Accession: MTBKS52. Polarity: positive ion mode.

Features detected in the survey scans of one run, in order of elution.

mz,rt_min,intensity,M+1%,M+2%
127.045,1.09,2.0e1,-,-
138.062,1.09,1.6e1,-,-
134.053,1.09,1.5e1,-,-
177.961,1.09,1.5e1,-,-
325.056,1.10,9.2e0,-,-
143.038,1.11,1.7e1,-,-
229.978,1.11,1.5e1,-,-
278.982,1.11,1.0e1,-,-
322.980,1.12,4.1e1,-,-
205.959,1.12,3.8e1,-,-
348.082,1.12,2.8e1,-,-
157.017,1.12,2.6e1,-,-
369.023,1.13,1.0e1,-,-
363.001,1.14,3.0e1,-,-
231.974,1.14,1.2e1,-,-
139.046,1.15,2.0e1,-,-
141.963,1.16,3.5e1,-,-
365.116,1.16,2.0e1,-,-
276.129,1.17,5.3e1,-,-
277.120,1.17,1.5e1,-,-
143.960,1.18,1.2e1,-,-
114.974,1.19,1.1e1,-,-
514.141,1.22,2.0e1,-,-
247.052,1.23,2.0e1,-,-
143.040,1.23,1.6e1,-,-
158.966,1.23,2.6e1,-,-
128.957,1.23,2.3e1,-,-
138.057,1.23,1.0e1,-,-
382.083,1.24,1.6e1,-,-
152.061,1.25,4.1e1,-,-
130.971,1.25,2.7e1,-,-
157.023,1.27,1.7e1,-,-
101.027,1.29,1.3e1,-,-
273.982,1.29,1.5e1,-,-
439.027,1.29,1.3e1,-,-
406.998,1.29,1.0e1,-,-
279.033,1.29,9.1e0,-,-
136.067,1.30,4.4e1,-,-
112.055,1.30,2.9e1,-,-
189.045,1.30,2.2e1,-,-
276.003,1.30,2.0e1,-,-
115.046,1.30,1.4e1,-,-
260.967,1.30,9.1e0,-,-
152.066,1.31,1.6e1,-,-
124.044,1.32,1.9e1,-,-
451.058,1.33,1.7e1,-,-
259.967,1.33,1.2e1,-,-
202.957,1.34,1.1e1,-,-
222.066,1.35,1.9e1,-,-
139.033,1.35,1.1e1,-,-
462.987,1.36,2.0e1,-,-
329.939,1.36,1.5e1,-,-
141.019,1.37,2.2e1,-,-
381.088,1.39,2.5e1,-,-
145.936,1.39,1.6e1,-,-
314.987,1.39,9.1e0,-,-
277.033,1.40,2.9e1,-,-
465.988,1.40,1.6e1,-,-
127.048,1.40,9.4e0,-,-
229.167,1.42,1.1e1,-,-
104.055,1.43,3.3e1,-,-
257.950,1.45,1.4e1,-,-
243.999,1.45,1.4e1,-,-
115.041,1.45,1.2e1,-,-
123.013,1.47,3.5e1,-,-
187.029,1.47,2.8e1,-,-
189.045,1.47,1.9e1,-,-
212.956,1.47,1.9e1,-,-
329.939,1.47,1.2e1,-,-
247.135,1.48,4.6e1,-,-
452.992,1.48,2.5e1,-,-
187.033,1.48,2.1e1,-,-
148.066,1.48,1.4e1,-,-
487.036,1.48,1.2e1,-,-
406.154,1.49,3.5e1,-,-
175.030,1.49,2.8e1,-,-
287.985,1.49,2.8e1,-,-
134.051,1.49,1.0e1,-,-
111.013,1.50,5.2e1,-,-
201.966,1.50,3.3e1,-,-
187.112,1.50,2.7e1,-,-
147.029,1.50,2.6e1,-,-
323.093,1.50,2.0e1,-,-
348.074,1.51,4.9e1,-,-
147.033,1.51,4.4e1,-,-
263.965,1.51,2.5e1,-,-
335.949,1.51,2.9e1,-,-
346.138,1.51,2.5e1,-,-
201.962,1.51,2.4e1,-,-
248.043,1.51,1.8e1,-,-
175.114,1.53,1.5e1,-,-
166.078,1.55,2.5e1,-,-
437.990,1.55,1.2e1,-,-
256.135,1.56,3.0e1,-,-
113.969,1.57,3.1e1,-,-
117.938,1.57,1.3e1,-,-
643.183,1.58,1.2e1,-,-
130.053,1.59,3.6e1,-,-
170.085,1.59,2.7e1,-,-
143.035,1.59,1.0e1,-,-
112.960,1.60,1.2e1,-,-
114.972,1.61,1.3e1,-,-
228.977,1.62,4.6e1,-,-
158.011,1.62,1.2e1,-,-
145.961,1.63,1.0e1,-,-
139.015,1.64,2.1e1,-,-
113.965,1.66,2.2e1,-,-
514.142,1.66,2.1e1,-,-
143.964,1.66,1.5e1,-,-
128.956,1.67,3.3e1,-,-
182.087,1.67,2.2e1,-,-
385.096,1.67,1.3e1,-,-
143.040,1.67,1.1e1,-,-
158.967,1.69,4.9e1,-,-
323.087,1.69,1.8e1,-,-
322.597,1.70,2.7e1,-,-
166.066,1.71,3.5e1,-,-
114.975,1.72,1.4e1,-,-
290.577,1.72,9.1e0,-,-
643.179,1.73,2.2e1,-,-
143.961,1.73,1.5e1,-,-
323.097,1.74,1.5e1,-,-
145.935,1.74,1.5e1,-,-
130.012,1.75,1.1e1,-,-
189.048,1.75,1.0e1,-,-
322.588,1.77,2.9e1,-,-
143.965,1.78,1.6e1,-,-
111.026,1.81,1.4e1,-,-
330.071,1.82,3.8e1,-,-
308.094,1.84,1.9e1,-,-
229.164,1.85,5.4e1,-,-
169.018,1.86,1.2e1,-,-
147.049,1.88,5.5e1,-,-
538.131,1.88,3.9e1,-,-
275.568,1.88,2.5e1,-,-
130.054,1.89,5.0e1,-,-
666.077,1.89,3.9e1,-,-
298.570,1.89,3.7e1,-,-
119.053,1.89,3.5e1,-,-
308.584,1.89,1.8e1,-,-
269.170,1.89,4.7e1,-,-
290.987,1.89,3.4e1,-,-
213.988,1.89,3.1e1,-,-
485.119,1.89,2.0e1,-,-
328.150,1.89,1.5e1,-,-
269.574,1.89,1.4e1,-,-
230.162,1.89,1.0e1,-,-
152.060,1.90,4.4e1,-,-
159.035,1.90,2.1e1,-,-
158.969,1.94,5.3e1,13,-
169.019,1.94,5.2e1,-,-
170.049,1.94,4.1e1,-,-
116.076,1.94,1.0e1,-,-
186.961,1.95,1.6e1,-,-
133.108,1.96,3.1e1,-,-
114.971,1.97,9.5e0,-,-
121.070,1.98,1.9e1,-,-
241.163,1.99,3.0e1,-,-
111.028,1.99,9.1e0,-,-
143.967,2.01,1.1e1,-,-
233.153,2.02,2.9e1,-,-
116.075,2.03,2.8e1,-,-
133.109,2.05,5.3e1,-,-
284.109,2.05,3.9e1,-,-
136.070,2.05,1.2e1,-,-
193.135,2.05,1.2e1,-,-
137.048,2.06,9.7e0,-,-
139.028,2.07,1.0e1,-,-
186.965,2.09,1.9e1,-,-
347.131,2.12,1.6e1,-,-
117.939,2.13,1.1e1,-,-
115.967,2.13,1.1e1,-,-
348.076,2.16,1.1e1,-,-
158.011,2.16,2.7e1,-,-
132.104,2.16,1.8e1,-,-
478.117,2.17,1.8e1,-,-
114.974,2.19,1.8e1,-,-
111.025,2.21,1.8e1,-,-
569.156,2.22,1.3e1,-,-
275.122,2.25,1.0e1,-,-
306.055,2.27,2.8e1,-,-
253.132,2.30,1.4e1,-,-
112.962,2.31,1.6e1,-,-
307.077,2.31,1.0e1,-,-
186.964,2.33,3.0e1,-,-
115.970,2.33,1.1e1,-,-
141.962,2.33,3.9e1,-,-
114.971,2.37,1.4e1,-,-
117.937,2.39,1.1e1,-,-
158.011,2.40,2.2e1,-,-
328.200,2.42,2.5e1,-,-
215.148,2.42,1.4e1,-,-
111.024,2.43,1.9e1,-,-
162.027,2.43,1.1e1,-,-
111.989,2.43,1.0e1,-,-
117.940,2.44,1.0e1,-,-
141.964,2.45,4.1e1,-,-
247.137,2.46,5.1e1,-,-
115.970,2.48,9.1e0,-,-
452.175,2.49,1.6e1,-,-
111.984,2.49,1.0e1,-,-
111.021,2.50,1.8e1,-,-
186.966,2.52,3.0e1,-,-
180.094,2.53,1.3e1,-,-
131.052,2.55,4.9e1,-,-
322.219,2.55,1.9e1,-,-
149.065,2.55,3.1e1,-,-
103.058,2.55,2.6e1,-,-
107.054,2.55,2.4e1,-,-
338.113,2.56,2.1e1,-,-
186.963,2.58,2.9e1,-,-
145.937,2.60,1.1e1,-,-
434.164,2.60,3.7e1,-,-
311.129,2.60,3.0e1,-,-
130.013,2.60,1.1e1,-,-
111.987,2.61,1.1e1,-,-
384.122,2.65,5.2e1,-,-
155.038,2.65,1.5e1,-,-
385.119,2.65,1.4e1,-,-
157.142,2.66,1.2e1,-,-
115.969,2.66,9.1e0,-,-
112.961,2.66,1.2e1,-,-
281.156,2.67,5.4e1,-,-
158.008,2.69,2.7e1,-,-
156.974,2.70,1.1e1,-,-
110.021,2.71,1.0e1,-,-
132.107,2.72,1.3e1,-,-
173.134,2.73,1.9e1,-,-
145.933,2.75,1.6e1,-,-
186.963,2.77,3.8e1,-,-
308.101,2.77,4.2e1,-,-
159.035,2.78,2.0e1,-,-
112.958,2.79,1.0e1,-,-
145.937,2.81,1.4e1,-,-
112.020,2.83,1.2e1,-,-
186.964,2.85,3.0e1,-,-
132.105,2.86,2.4e1,-,-
100.510,2.88,9.1e0,-,-
141.963,2.89,3.4e1,-,-
235.150,2.90,2.6e1,-,-
288.202,2.90,9.1e0,-,-
247.137,2.92,1.4e1,-,-
243.143,2.93,3.6e1,-,-
314.195,2.93,1.8e1,-,-
114.973,2.93,1.3e1,-,-
128.956,2.95,5.2e1,-,-
112.964,2.95,1.7e1,-,-
102.013,2.96,1.0e1,-,-
332.222,2.97,1.0e1,-,-
111.023,2.98,2.4e1,-,-
111.025,2.99,2.4e1,-,-
139.033,3.00,1.2e1,-,-
111.985,3.00,1.2e1,-,-
141.966,3.01,3.9e1,-,-
158.008,3.03,3.0e1,-,-
330.222,3.03,9.1e0,-,-
130.013,3.05,1.4e1,-,-
197.999,3.07,1.7e1,-,-
115.967,3.08,1.7e1,-,-
114.977,3.08,1.3e1,-,-
229.165,3.09,5.0e1,-,-
231.173,3.09,4.5e1,-,-
253.127,3.09,3.7e1,-,-
100.511,3.10,1.0e1,-,-
757.187,3.11,2.9e1,-,-
158.009,3.11,2.2e1,-,-
700.162,3.15,4.2e1,-,-
159.967,3.15,1.0e1,-,-
130.015,3.16,1.2e1,-,-
112.963,3.17,1.0e1,-,-
223.113,3.19,2.0e1,-,-
145.940,3.19,1.2e1,-,-
146.063,3.20,2.0e1,-,-
169.983,3.20,1.0e1,-,-
406.138,3.22,3.1e1,-,-
442.022,3.22,1.0e1,-,-
249.079,3.23,2.3e1,-,-
112.965,3.25,1.8e1,-,-
130.011,3.25,1.2e1,-,-
302.134,3.25,1.2e1,-,-
599.177,3.25,9.1e0,-,-
727.216,3.28,1.7e1,-,-
494.181,3.30,2.0e1,-,-
420.153,3.30,1.6e1,-,-
112.960,3.30,1.1e1,-,-
295.131,3.32,1.4e1,-,-
171.070,3.33,1.3e1,-,-
757.233,3.35,1.7e1,-,-
115.970,3.35,1.0e1,-,-
114.973,3.38,1.0e1,-,-
743.206,3.39,1.2e1,-,-
111.022,3.40,3.1e1,-,-
158.009,3.40,3.0e1,-,-
111.989,3.41,1.3e1,-,-
600.192,3.41,1.1e1,-,-
389.244,3.41,1.1e1,-,-
186.962,3.44,3.6e1,-,-
141.963,3.44,3.1e1,-,-
102.015,3.44,1.0e1,-,-
159.965,3.46,1.0e1,-,-
111.990,3.48,1.1e1,-,-
473.285,3.49,1.0e1,-,-
374.242,3.50,2.0e1,-,-
102.017,3.50,1.1e1,-,-
611.164,3.51,5.5e1,-,-
117.940,3.53,1.1e1,-,-
141.966,3.53,3.4e1,-,-
347.137,3.54,2.6e1,-,-
111.984,3.54,1.4e1,-,-
117.097,3.56,1.7e1,-,-
377.185,3.57,1.0e1,-,-
295.136,3.58,2.5e1,-,-
130.012,3.58,1.1e1,-,-
614.131,3.59,2.3e1,-,-
608.109,3.60,4.7e1,-,-
603.139,3.60,4.2e1,-,-
608.618,3.60,2.7e1,-,-
681.086,3.60,1.7e1,-,-
645.106,3.60,9.9e0,-,-
579.148,3.61,5.4e1,-,-
130.015,3.62,1.1e1,-,-
177.059,3.64,3.7e1,-,-
130.164,3.64,1.0e1,-,-
295.172,3.65,2.3e1,-,-
130.970,3.66,5.0e1,-,-
293.118,3.68,1.3e1,-,-
111.024,3.69,2.3e1,-,-
112.018,3.69,1.1e1,-,-
147.049,3.70,1.7e1,-,-
743.208,3.71,3.9e1,-,-
115.969,3.75,1.7e1,-,-
265.159,3.78,4.7e1,-,-
681.083,3.79,4.8e1,-,-
682.075,3.79,1.8e1,-,-
111.984,3.79,1.0e1,-,-
680.074,3.80,5.4e1,-,-
1163.310,3.80,4.1e1,-,-
1744.461,3.80,2.7e1,-,-
1193.297,3.80,2.6e1,-,-
925.139,3.80,1.9e1,-,-
1247.229,3.80,1.2e1,-,-
635.078,3.81,5.3e1,30,-
675.095,3.81,2.5e1,-,-
1794.395,3.81,2.4e1,-,-
725.071,3.81,1.1e1,-,-
338.050,3.81,9.1e0,-,-
607.109,3.81,1.1e1,-,-
461.102,3.82,1.5e1,-,-
169.983,3.84,1.2e1,-,-
112.021,3.85,1.3e1,-,-
102.016,3.85,1.0e1,-,-
634.566,3.86,1.7e1,-,-
338.550,3.86,2.9e1,-,-
609.112,3.86,1.9e1,-,-
1215.237,3.86,1.9e1,-,-
600.109,3.87,3.4e1,-,-
1145.306,3.88,5.0e1,-,-
422.156,3.88,4.2e1,-,-
600.123,3.88,3.7e1,-,-
599.617,3.88,1.8e1,-,-
111.985,3.88,1.4e1,-,-
548.162,3.89,2.8e1,-,-
593.131,3.89,1.2e1,-,-
115.973,3.90,1.3e1,-,-
114.977,3.90,1.3e1,-,-
723.101,3.91,3.2e1,-,-
458.230,3.91,2.3e1,-,-
385.135,3.92,2.8e1,-,-
524.167,3.92,2.0e1,-,-
442.137,3.92,1.7e1,-,-
177.059,3.92,1.1e1,-,-
209.159,3.92,4.9e1,-,-
627.159,3.92,3.5e1,-,-
613.359,3.93,2.4e1,-,-
634.164,3.93,9.1e0,-,-
447.098,3.94,2.2e1,-,-
130.015,3.94,1.4e1,-,-
758.228,3.96,9.2e0,-,-
640.274,3.97,3.8e1,-,-
141.964,3.97,3.6e1,-,-
186.962,3.97,3.0e1,-,-
102.019,3.98,1.3e1,-,-
130.010,3.99,1.8e1,-,-
159.969,4.01,1.0e1,-,-
612.183,4.02,3.5e1,-,-
632.302,4.02,1.0e1,-,-
112.960,4.02,9.1e0,-,-
610.275,4.03,4.3e1,-,-
158.007,4.03,2.6e1,-,-
112.020,4.03,1.1e1,-,-
653.816,4.03,2.2e1,-,-
111.988,4.03,1.8e1,-,-
272.116,4.04,1.8e1,-,-
665.089,4.05,5.5e1,-,-
664.081,4.05,4.7e1,-,-
280.034,4.05,1.4e1,-,-
1154.270,4.05,1.2e1,-,-
619.086,4.06,5.0e1,-,-
592.611,4.06,3.0e1,-,-
1746.408,4.06,2.5e1,-,-
